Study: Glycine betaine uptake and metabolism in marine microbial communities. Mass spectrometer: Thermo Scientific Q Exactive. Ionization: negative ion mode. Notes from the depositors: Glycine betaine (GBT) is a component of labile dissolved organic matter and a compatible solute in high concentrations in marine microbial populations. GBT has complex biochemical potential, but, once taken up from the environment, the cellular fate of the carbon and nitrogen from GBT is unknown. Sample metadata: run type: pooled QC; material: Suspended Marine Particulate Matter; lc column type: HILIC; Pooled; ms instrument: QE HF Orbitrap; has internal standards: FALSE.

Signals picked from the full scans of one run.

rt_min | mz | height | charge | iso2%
16.49 | 203.929 | 1.1e5 | - | -
16.51 | 60.967 | 6.6e5 | - | -
16.51 | 256.911 | 1.9e5 | - | -
16.52 | 198.956 | 1.3e5 | - | -
16.54 | 112.998 | 1.7e5 | - | -
16.54 | 115.039 | 1.5e5 | - | -
16.54 | 60.974 | 1.5e5 | - | -
16.54 | 101.035 | 1.5e5 | - | -
16.57 | 121.051 | 8.7e5 | - | -
16.57 | 159.067 | 8.6e5 | - | -
16.57 | 110.035 | 8.6e5 | - | -
16.57 | 82.040 | 8.6e5 | - | -
16.57 | 130.040 | 8.5e5 | - | -
16.57 | 118.040 | 8.4e5 | - | -
16.57 | 95.024 | 8.2e5 | - | -
16.57 | 150.066 | 8.1e5 | - | -
16.57 | 124.051 | 8.0e5 | - | -
16.57 | 171.067 | 7.8e5 | - | -
16.57 | 81.045 | 7.7e5 | - | -
16.57 | 107.024 | 7.4e5 | - | -
16.57 | 108.019 | 7.4e5 | - | -
16.57 | 123.055 | 7.2e5 | - | -
16.57 | 186.078 | 6.5e5 | - | -
16.57 | 93.008 | 5.9e5 | - | -
16.57 | 97.040 | 5.7e5 | - | -
16.57 | 99.019 | 5.4e5 | - | -
16.57 | 111.055 | 5.4e5 | - | -
16.57 | 121.040 | 5.2e5 | - | -
16.57 | 111.019 | 5.1e5 | - | -
16.57 | 202.073 | 4.9e5 | - | -
16.57 | 138.066 | 4.5e5 | - | -
16.57 | 125.035 | 4.3e5 | - | -
16.57 | 161.046 | 3.9e5 | - | -
16.57 | 60.980 | 3.8e5 | - | -
16.57 | 137.035 | 3.8e5 | - | -
16.57 | 146.035 | 3.1e5 | - | -
16.57 | 173.083 | 3.0e5 | - | -
16.57 | 150.030 | 2.7e5 | - | -
16.57 | 113.035 | 2.4e5 | - | -
16.57 | 108.056 | 2.4e5 | - | -
16.57 | 166.062 | 2.1e5 | - | -
16.59 | 171.138 | 1.2e5 | - | -
16.63 | 60.967 | 8.0e5 | - | -
16.63 | 61.017 | 3.7e5 | - | -
16.63 | 256.947 | 1.1e5 | - | -
16.65 | 61.017 | 7.7e5 | - | -
16.65 | 60.957 | 3.4e5 | - | -
16.65 | 133.984 | 1.3e5 | - | -
16.66 | 130.040 | 7.0e5 | - | -
16.66 | 95.024 | 6.3e5 | - | -
16.66 | 107.043 | 5.9e5 | - | -
16.66 | 107.024 | 5.8e5 | - | -
16.66 | 108.019 | 5.3e5 | - | -
16.66 | 189.078 | 5.3e5 | - | -
16.66 | 110.035 | 4.7e5 | - | -
16.66 | 147.067 | 4.3e5 | - | -
16.66 | 121.040 | 4.2e5 | - | -
16.66 | 187.062 | 3.9e5 | - | -
16.66 | 111.019 | 3.5e5 | - | -
16.66 | 198.078 | 3.4e5 | - | -
16.66 | 190.073 | 3.2e5 | - | -
16.66 | 135.055 | 2.2e5 | - | -
16.66 | 137.035 | 2.2e5 | - | -
16.66 | 117.019 | 1.8e5 | - | -
16.68 | 214.933 | 1.2e5 | - | -
16.68 | 239.950 | 1.2e5 | - | -
16.70 | 60.870 | 7.0e5 | - | -
16.70 | 216.089 | 2.6e5 | - | -
16.70 | 133.040 | 1.8e5 | - | -
16.71 | 131.035 | 8.6e5 | - | -
16.71 | 105.045 | 7.3e5 | - | -
16.71 | 171.067 | 7.3e5 | - | -
16.71 | 82.029 | 6.8e5 | - | -
16.71 | 159.067 | 6.6e5 | - | -
16.71 | 118.040 | 6.2e5 | - | -
16.71 | 133.051 | 5.1e5 | - | -
16.71 | 119.024 | 2.9e5 | - | -
16.74 | 123.901 | 1.6e5 | - | -
16.77 | 94.979 | 7.8e5 | - | -
16.77 | 171.138 | 1.1e5 | - | -
16.79 | 114.935 | 1.7e5 | - | -
16.81 | 98.966 | 1.3e5 | - | -
16.81 | 198.956 | 1.3e5 | - | -
16.82 | 134.035 | 5.4e5 | - | -
16.82 | 159.067 | 4.9e5 | - | -
16.82 | 186.078 | 3.9e5 | - | -
16.82 | 147.067 | 3.6e5 | - | -
16.82 | 93.008 | 2.2e5 | - | -
16.82 | 172.062 | 2.2e5 | - | -
16.82 | 184.062 | 1.7e5 | - | -
16.82 | 339.905 | 1.2e5 | - | -
16.84 | 215.074 | 1.9e5 | - | -
16.84 | 285.907 | 9.6e4 | - | -
16.85 | 92.024 | 8.9e5 | - | -
16.85 | 122.035 | 6.7e5 | - | -
16.85 | 150.066 | 6.3e5 | - | -
16.85 | 123.055 | 5.0e5 | - | -
16.85 | 162.067 | 4.4e5 | - | -
16.85 | 107.024 | 4.3e5 | - | -
16.85 | 111.055 | 4.0e5 | - | -
16.85 | 108.019 | 4.0e5 | - | -
16.85 | 125.035 | 2.9e5 | - | -
16.85 | 164.046 | 2.3e5 | - | -
16.85 | 146.072 | 2.0e5 | - | -
16.85 | 152.046 | 1.9e5 | - | -
16.85 | 107.037 | 1.5e5 | - | -
16.85 | 111.019 | 1.5e5 | - | -
16.85 | 272.925 | 1.5e5 | - | -
16.87 | 60.870 | 6.1e5 | - | -
16.87 | 88.003 | 1.5e5 | - | -
16.87 | 236.915 | 1.1e5 | - | -
16.88 | 100.003 | 1.1e5 | - | -
16.90 | 274.909 | 1.0e5 | - | -
16.92 | 101.023 | 1.3e5 | - | -
16.93 | 65.997 | 3.0e5 | - | -
16.93 | 135.944 | 2.2e5 | - | -
16.93 | 139.050 | 1.1e5 | - | -
16.95 | 61.027 | 3.1e5 | - | -
16.96 | 105.935 | 1.2e5 | - | -
16.96 | 112.998 | 1.2e5 | - | -
16.98 | 166.062 | 1.4e5 | - | -
16.99 | 227.970 | 2.2e5 | - | -
16.99 | 184.062 | 1.5e5 | - | -
16.99 | 129.091 | 1.3e5 | - | -
17.01 | 171.138 | 1.0e5 | - | -
17.03 | 256.947 | 1.3e5 | - | -
17.07 | 122.035 | 6.1e5 | - | -
17.07 | 82.029 | 6.0e5 | - | -
17.07 | 93.008 | 1.8e5 | - | -
17.07 | 133.040 | 1.8e5 | - | -
17.07 | 116.024 | 1.4e5 | - | -
17.07 | 133.984 | 1.4e5 | - | -
17.07 | 213.089 | 1.1e5 | - | -
17.10 | 223.925 | 9.9e4 | - | -
17.14 | 61.009 | 1.6e5 | - | -
17.14 | 256.911 | 1.4e5 | - | -
17.15 | 60.974 | 1.5e5 | - | -
17.17 | 248.922 | 1.4e5 | - | -
17.17 | 214.933 | 1.3e5 | - | -
17.18 | 60.967 | 7.0e5 | - | -
17.18 | 61.017 | 3.3e5 | - | -
17.21 | 210.078 | 1.5e5 | - | -
17.23 | 134.035 | 8.6e5 | - | -
17.23 | 121.051 | 7.6e5 | - | -
17.23 | 120.056 | 7.3e5 | - | -
17.23 | 95.024 | 7.1e5 | - | -
17.23 | 108.019 | 7.1e5 | - | -
17.23 | 171.067 | 7.1e5 | - | -
17.23 | 107.024 | 6.9e5 | - | -
17.23 | 157.051 | 5.7e5 | - | -
17.23 | 65.997 | 4.7e5 | - | -
17.23 | 189.078 | 4.4e5 | - | -
17.23 | 61.002 | 4.1e5 | - | -
17.23 | 133.051 | 4.1e5 | - | -
17.23 | 138.066 | 3.5e5 | - | -
17.23 | 152.046 | 3.4e5 | - | -
17.23 | 139.050 | 3.4e5 | - | -
17.23 | 94.004 | 3.2e5 | - | -
17.23 | 190.073 | 2.8e5 | - | -
17.23 | 96.008 | 2.6e5 | - | -
17.23 | 150.030 | 2.2e5 | - | -
17.23 | 210.059 | 2.1e5 | - | -
17.23 | 72.992 | 1.2e5 | - | -
17.25 | 164.082 | 1.3e5 | - | -
17.26 | 214.080 | 1.9e5 | - | -
17.26 | 61.037 | 1.7e5 | - | -
17.26 | 171.138 | 1.6e5 | - | -
17.26 | 134.981 | 1.3e5 | - | -
17.26 | 198.956 | 1.1e5 | - | -
17.28 | 123.055 | 6.0e5 | - | -
17.28 | 110.035 | 6.0e5 | - | -
17.28 | 61.017 | 5.7e5 | - | -
17.28 | 90.009 | 5.2e5 | - | -
17.28 | 76.003 | 3.2e5 | - | -
17.28 | 67.029 | 3.0e5 | - | -
17.28 | 69.008 | 2.8e5 | - | -
17.28 | 140.046 | 2.4e5 | - | -
17.28 | 164.046 | 2.3e5 | - | -
17.28 | 113.035 | 2.2e5 | - | -
17.28 | 188.057 | 2.0e5 | - | -
17.28 | 135.055 | 1.9e5 | - | -
17.28 | 179.057 | 1.8e5 | - | -
17.28 | 127.050 | 1.8e5 | - | -
17.28 | 213.089 | 1.8e5 | - | -
17.28 | 133.984 | 1.4e5 | - | -
17.28 | 203.928 | 1.2e5 | - | -
17.29 | 272.925 | 2.1e5 | - | -
17.29 | 61.010 | 1.9e5 | - | -
17.29 | 265.910 | 1.7e5 | - | -
17.29 | 339.905 | 1.4e5 | - | -
17.29 | 112.985 | 1.2e5 | - | -
17.31 | 100.003 | 1.5e5 | - | -
17.32 | 60.870 | 7.4e5 | - | -
17.32 | 118.040 | 7.1e5 | - | -
17.32 | 202.073 | 3.5e5 | - | -
17.32 | 160.051 | 3.4e5 | - | -
17.32 | 146.035 | 3.2e5 | - | -
17.32 | 216.089 | 2.6e5 | - | -
17.32 | 133.040 | 1.9e5 | - | -
17.32 | 89.013 | 1.7e5 | - | -
